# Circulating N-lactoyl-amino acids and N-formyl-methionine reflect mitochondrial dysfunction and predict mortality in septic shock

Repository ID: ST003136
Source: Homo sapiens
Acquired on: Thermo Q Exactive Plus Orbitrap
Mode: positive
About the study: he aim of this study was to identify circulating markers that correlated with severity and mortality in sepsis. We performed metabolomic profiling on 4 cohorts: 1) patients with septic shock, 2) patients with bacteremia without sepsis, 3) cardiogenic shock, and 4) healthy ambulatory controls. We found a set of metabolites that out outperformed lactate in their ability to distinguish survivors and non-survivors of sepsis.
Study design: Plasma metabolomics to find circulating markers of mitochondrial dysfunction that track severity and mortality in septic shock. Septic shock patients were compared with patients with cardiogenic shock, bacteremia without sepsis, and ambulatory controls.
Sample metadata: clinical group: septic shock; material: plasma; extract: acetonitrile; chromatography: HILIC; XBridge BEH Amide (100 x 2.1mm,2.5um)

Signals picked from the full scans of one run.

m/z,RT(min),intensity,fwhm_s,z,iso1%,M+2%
218.085,3.74,1.5e5,5,-,-,-
209.117,3.74,1.4e5,8,-,-,-
95.049,3.74,1.4e5,14,-,-,-
108.044,3.74,1.4e5,8,-,-,-
121.101,3.74,1.3e5,11,-,-,-
212.092,3.74,1.3e5,11,-,-,-
272.186,3.74,1.3e5,8,-,-,-
165.091,3.74,1.3e5,13,-,-,-
123.117,3.74,1.3e5,9,-,-,-
109.065,3.74,1.2e5,14,-,-,-
301.118,3.74,1.2e5,14,-,-,-
135.080,3.74,1.2e5,13,-,-,-
193.122,3.74,1.2e5,13,-,-,-
199.096,3.74,1.2e5,6,-,-,-
345.154,3.74,1.2e5,11,-,-,-
238.107,3.74,1.1e5,9,-,-,-
237.087,3.74,1.1e5,6,-,-,-
178.050,3.74,1.0e5,5,-,-,-
125.060,3.74,1.0e5,12,-,-,-
110.060,3.74,9.9e4,9,-,-,-
211.133,3.74,9.2e4,19,-,-,-
194.081,3.74,9.0e4,8,-,-,-
343.138,3.74,8.9e4,15,-,-,-
153.041,3.74,8.8e4,11,-,-,-
141.091,3.74,8.7e4,11,-,-,-
83.085,3.74,8.1e4,5,-,-,-
209.092,3.74,7.4e4,8,-,-,-
376.123,3.74,7.2e4,9,-,-,-
113.071,3.74,7.2e4,25,-,-,-
374.144,3.74,6.8e4,7,-,-,-
442.139,3.76,6.7e5,6,1,17,-
170.970,3.76,5.7e5,8,-,-,-
335.067,3.76,5.0e5,8,-,-,-
190.144,3.76,4.7e5,12,-,-,-
426.144,3.76,4.4e5,8,-,-,-
126.055,3.76,2.8e5,7,-,-,-
282.134,3.76,2.7e5,7,-,-,-
283.154,3.76,2.3e5,8,-,-,-
262.111,3.76,2.2e5,7,-,-,-
445.595,3.76,2.2e5,8,-,-,-
